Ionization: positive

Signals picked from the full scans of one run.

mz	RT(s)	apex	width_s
117.934	6	3.0e1	4
145.932	9	3.1e1	9
135.943	10	1.4e1	7
143.956	11	2.7e1	8
139.961	16	1.5e1	4
118.942	16	1.4e1	5
143.960	19	2.3e1	6
135.946	21	2.1e1	19
107.952	21	1.5e1	9
163.100	24	1.4e1	6
186.961	24	2.5e1	5
143.960	26	3.0e1	2
114.969	27	1.5e1	5
145.933	30	3.2e1	7
186.954	31	3.4e1	9
117.935	31	2.7e1	31
145.928	34	2.9e1	5
118.943	36	1.7e1	10
128.950	39	3.9e1	4
153.033	42	3.1e1	3
442.879	42	5.8e1	3
115.991	42	4.4e1	4
130.017	42	3.1e1	5
233.924	42	3.1e1	4
758.819	42	2.8e1	4
327.896	43	6.9e1	4
296.949	43	6.7e1	3
556.857	43	6.4e1	3
498.908	43	5.5e1	3
613.868	43	5.3e1	3
481.859	43	5.1e1	4
243.013	43	4.6e1	2
610.887	43	4.4e1	4
123.041	43	3.6e1	3
757.833	43	3.4e1	3
222.909	43	3.3e1	4
152.042	43	3.0e1	4
110.309	43	2.9e1	3
568.845	43	2.6e1	4
685.804	43	2.0e1	4
829.780	43	1.7e1	3
412.922	43	7.1e1	3
674.818	43	7.0e1	3
110.264	43	6.4e1	4
117.946	43	5.8e1	4
703.788	43	5.7e1	4
525.911	43	5.5e1	4
612.878	43	5.5e1	4
443.874	43	5.3e1	3
496.908	43	5.2e1	4
586.827	43	4.9e1	4
446.832	43	4.6e1	3
452.900	43	4.1e1	3
611.889	43	3.8e1	4
133.000	43	3.6e1	4
900.783	43	2.9e1	4
728.853	43	2.8e1	3
387.909	43	2.8e1	4
151.953	43	1.6e1	4
526.906	44	7.4e1	4
300.903	44	7.3e1	4
285.895	44	5.4e1	4
100.025	44	5.3e1	5
298.945	44	4.3e1	3
512.812	44	3.2e1	3
450.904	44	5.5e1	4
116.988	44	3.7e1	2
105.002	45	3.9e1	4
612.715	47	5.8e1	3
276.875	48	7.4e1	3
854.571	48	6.0e1	3
1123.437	48	5.2e1	2
310.823	51	7.4e1	4
223.973	51	5.8e1	2
348.778	51	5.7e1	4
120.067	51	6.0e1	3
298.991	51	4.3e1	3
118.086	52	6.0e1	2
177.059	52	4.3e1	5
203.055	53	4.2e1	4
277.030	53	3.5e1	2
159.054	53	3.6e1	3
457.117	54	5.3e1	3
513.112	54	2.8e1	3
139.056	54	6.5e1	2
134.080	55	1.3e1	4
134.044	55	6.4e1	11
143.031	55	1.5e1	10
885.234	56	6.0e1	2
115.041	56	4.0e1	6
133.059	56	3.9e1	2
104.071	56	2.2e1	4
136.063	56	6.1e1	3
109.029	56	5.4e1	2
462.183	56	4.3e1	3
175.113	56	3.5e1	3
115.037	56	3.5e1	5
1062.257	56	2.0e1	2
219.099	57	7.4e1	2
576.100	57	7.2e1	3
696.227	57	6.3e1	3
1067.306	57	4.7e1	2
360.151	57	3.8e1	4
150.072	57	3.2e1	3
715.139	57	2.0e1	3
1141.232	57	4.2e1	4
775.139	57	3.6e1	5
354.104	57	3.3e1	5
314.079	58	4.4e1	2
777.119	58	3.2e1	2
837.127	58	2.6e1	8
396.039	58	6.0e1	4
457.004	58	3.5e1	3
386.023	58	1.8e1	5
455.018	59	6.4e1	6
265.015	59	6.3e1	5
499.112	59	5.5e1	5
185.011	59	4.8e1	3
519.004	59	3.9e1	4
553.055	59	5.0e1	7
116.073	59	3.2e1	5
105.112	59	1.5e1	3
210.940	60	4.9e1	3
349.060	60	1.6e1	5
695.045	60	2.8e1	4
305.135	60	1.9e1	5
495.012	61	3.0e1	10
102.057	61	2.3e1	8
805.178	61	2.6e1	3
396.035	62	5.7e1	7
569.901	62	1.4e1	4
837.098	62	2.6e1	5
433.021	63	2.1e1	7
306.001	63	1.7e1	6
501.027	63	1.5e1	5
133.059	64	2.1e1	3
145.049	64	1.5e1	7
348.077	64	3.3e1	7
174.893	64	1.7e1	3
280.949	65	3.8e1	3
113.024	66	2.6e1	4
157.013	67	3.3e1	13
391.974	67	2.1e1	4
397.021	67	1.8e1	3
322.966	67	4.1e1	4
451.041	67	1.9e1	7
227.018	68	3.7e1	4
393.988	68	2.0e1	5
321.961	68	3.7e1	5
138.057	68	3.0e1	4
324.974	68	1.7e1	4
317.977	68	1.4e1	4
116.035	68	1.3e1	3
365.110	69	4.6e1	8
143.030	70	2.7e1	3
396.040	71	2.8e1	4
133.060	71	1.8e1	5
141.959	71	2.8e1	10
102.054	71	1.5e1	8
129.021	72	1.6e1	6
158.966	72	2.6e1	6
113.965	73	2.0e1	7
128.953	75	2.2e1	11
127.043	75	1.5e1	5
247.041	75	4.2e1	5
514.124	76	2.4e1	5
138.054	76	2.3e1	6
277.104	76	6.1e1	2
306.000	77	1.4e1	6
127.037	77	2.2e1	19
396.033	78	4.2e1	3
101.024	79	3.2e1	3
130.087	79	4.8e1	3
157.011	79	3.8e1	8
503.211	79	2.1e1	2
405.982	79	1.5e1	5
136.062	80	4.4e1	3
189.039	80	2.9e1	20
147.078	80	2.6e1	3
158.962	80	2.5e1	5
246.985	81	2.7e1	3
113.965	81	2.3e1	13
141.960	82	3.6e1	16
382.079	82	2.6e1	3
143.032	82	2.3e1	6
128.949	83	1.6e1	6
163.096	83	1.3e1	5
263.960	83	1.9e1	3
589.068	83	1.8e1	7
287.967	84	2.2e1	6
147.025	84	1.7e1	3
104.053	84	4.9e1	5
435.958	84	2.9e1	4
246.988	84	2.9e1	5
145.012	84	2.0e1	4
431.952	84	2.0e1	4
433.975	84	2.0e1	5
230.995	85	4.4e1	6
134.041	85	2.0e1	5
465.968	85	1.9e1	3
